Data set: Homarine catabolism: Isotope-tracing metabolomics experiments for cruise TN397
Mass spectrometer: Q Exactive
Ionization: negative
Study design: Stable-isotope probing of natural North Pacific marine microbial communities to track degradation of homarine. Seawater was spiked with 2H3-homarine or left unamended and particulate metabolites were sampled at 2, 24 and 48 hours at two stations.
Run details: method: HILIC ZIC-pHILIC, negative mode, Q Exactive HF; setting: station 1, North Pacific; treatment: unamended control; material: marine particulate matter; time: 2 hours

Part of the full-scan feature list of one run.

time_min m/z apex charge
24.36 83.032 7.8e4 -
24.36 165.066 4.3e4 -
24.36 230.068 4.2e4 -
24.36 161.083 3.9e4 -
24.38 165.030 5.9e4 -
24.38 104.034 4.9e4 -
24.38 120.971 4.2e4 -
24.39 87.044 4.0e5 -
24.39 121.029 3.1e5 -
24.39 219.089 4.6e4 -
24.39 151.039 3.8e4 -
24.41 109.015 6.0e4 -
24.41 186.078 5.4e4 -
24.41 148.015 4.8e4 -
24.41 158.046 4.7e4 -
24.41 223.083 4.3e4 -
24.42 84.008 3.3e5 -
24.42 126.030 2.8e5 -
24.42 88.003 2.4e5 -
24.42 112.027 5.8e4 -
24.42 135.067 5.7e4 -
24.44 69.016 1.6e5 -
24.44 61.036 9.4e4 -
24.47 110.024 2.8e5 -
24.47 67.029 2.6e5 -
24.47 102.019 2.1e5 -
24.47 124.014 1.2e5 -
24.47 80.013 6.7e4 -
24.47 228.070 6.6e4 -
24.47 206.057 4.3e4 -
24.48 216.089 5.9e4 -
24.48 80.000 5.2e4 -
24.48 63.961 4.4e4 -
24.50 185.046 4.9e4 -
24.50 114.055 4.0e4 -
24.51 135.030 1.9e5 -
24.51 199.062 5.1e4 -
24.53 123.055 3.7e5 -
24.53 138.030 3.6e5 -
24.53 94.004 2.5e5 -
24.53 120.019 2.5e5 -
24.53 133.051 2.3e5 -
24.53 135.019 2.0e5 -
24.53 89.013 1.6e5 -
24.53 127.014 1.3e5 -
24.53 115.050 1.1e5 -
24.53 61.998 1.0e5 -
24.53 96.044 7.1e4 -
24.53 219.089 7.0e4 -
24.53 77.013 5.7e4 -
24.53 66.017 5.5e4 -
24.53 200.058 5.3e4 -
24.53 233.068 3.8e4 -
24.55 94.029 3.6e5 -
24.55 90.009 3.5e5 -
24.55 192.078 5.2e4 -
24.55 184.072 4.4e4 -
24.56 168.041 1.6e5 -
24.56 102.027 5.2e4 -
24.58 195.052 6.1e4 -
24.58 157.025 4.2e4 -
24.59 100.039 2.3e5 -
24.59 117.045 6.2e4 -
24.59 124.003 5.5e4 -
24.61 150.030 2.9e5 -
24.61 79.029 1.1e5 -
24.61 218.068 5.5e4 -
24.61 135.067 5.0e4 -
24.61 159.040 4.3e4 -
24.61 188.046 4.1e4 -
24.61 172.007 4.0e4 -
24.62 198.052 4.5e4 -
24.64 186.078 6.3e4 -
24.65 129.030 2.4e5 -
24.65 207.052 4.9e4 -
24.65 120.971 4.6e4 -
24.65 197.068 4.0e4 -
24.67 124.051 4.3e5 -
24.67 198.023 4.6e4 -
24.67 151.070 4.3e4 -
24.67 131.045 4.2e4 -
24.68 141.030 2.3e5 -
24.68 130.014 6.6e4 -
24.68 164.082 6.3e4 -
24.68 106.016 6.2e4 -
24.68 100.022 6.0e4 -
24.68 227.058 5.2e4 -
24.68 118.004 4.8e4 -
24.68 173.083 4.7e4 -
24.68 120.027 4.3e4 -
24.70 165.041 1.1e5 -
24.70 207.088 6.0e4 -
24.70 132.029 4.6e4 -
24.71 123.019 4.0e5 -
24.71 139.062 5.3e4 -
24.71 220.084 4.4e4 -
24.71 199.062 4.2e4 -
24.71 174.030 4.1e4 -
24.71 198.078 3.8e4 -
24.73 84.019 3.1e5 -
24.73 97.003 2.0e5 -
24.73 126.019 1.3e5 -
24.73 172.051 5.7e4 -
24.73 112.022 5.1e4 -
24.73 80.013 4.3e4 -
24.75 84.027 1.9e5 -
24.75 117.018 1.8e5 -
24.76 142.050 5.3e4 -
24.78 104.034 4.3e4 -
24.78 151.039 4.3e4 -
24.78 102.027 4.0e4 -
24.79 115.029 5.9e4 -
24.79 207.953 5.2e4 -
24.81 127.050 3.2e5 -
24.81 90.009 3.0e5 -
24.81 112.039 2.2e5 -
24.81 140.035 5.4e4 -
24.81 118.004 3.8e4 -
24.82 150.030 2.6e5 -
24.82 110.024 2.5e5 -
24.82 147.056 4.9e4 -
24.82 200.058 4.2e4 -
24.82 109.029 4.0e4 -
24.85 204.089 5.6e4 -
24.87 61.004 1.0e5 -
24.87 128.009 5.5e4 -
24.87 61.037 5.5e4 -
24.87 119.060 3.8e4 -
24.88 206.068 4.1e4 -
24.88 159.040 4.0e4 -
24.88 118.014 4.0e4 -
24.91 100.039 2.4e5 -
24.93 115.014 1.8e5 -
24.93 138.038 4.9e4 -
